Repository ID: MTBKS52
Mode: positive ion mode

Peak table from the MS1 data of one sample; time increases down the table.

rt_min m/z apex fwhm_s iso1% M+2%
13.52 304.969 3.0e1 5 - -
13.52 145.957 1.9e1 13 - -
13.53 531.233 6.9e1 10 - -
13.53 271.083 3.3e1 3 - -
13.54 448.231 6.1e1 8 - -
13.54 529.356 5.8e1 10 - -
13.54 863.425 1.8e1 4 - -
13.55 290.594 5.0e1 4 29 -
13.55 991.466 4.8e1 4 - -
13.55 888.467 3.1e1 8 - -
13.55 536.151 2.9e1 8 - -
13.55 1013.432 2.2e1 5 - -
13.56 893.401 8.1e1 6 - -
13.56 510.251 3.6e1 8 - -
13.56 600.372 2.9e1 4 - -
13.56 547.360 2.2e1 3 - -
13.56 634.363 2.2e1 4 - -
13.56 1023.374 1.8e1 6 - -
13.56 493.253 1.8e1 3 - -
13.56 270.083 7.0e1 13 - -
13.56 541.154 6.8e1 9 - -
13.56 338.260 4.5e1 8 - -
13.56 987.409 4.1e1 7 - -
13.56 1021.354 3.6e1 3 - -
13.56 300.965 2.5e1 12 - -
13.56 186.981 2.2e1 10 - -
13.56 113.972 1.5e1 4 - -
13.57 617.374 3.9e1 5 - -
13.57 530.344 2.3e1 4 - -
13.57 615.350 2.2e1 5 - -
13.57 1023.346 1.5e1 6 - -
13.58 540.153 4.3e1 5 - -
13.58 1021.376 3.5e1 7 - -
13.58 467.241 1.8e1 4 - -
13.58 705.291 1.4e1 4 - -
13.59 302.967 6.6e1 6 - -
13.59 339.268 1.4e1 4 - -
13.60 889.469 1.5e1 6 - -
13.61 100.014 1.7e1 10 - -
13.61 464.181 1.6e1 3 - -
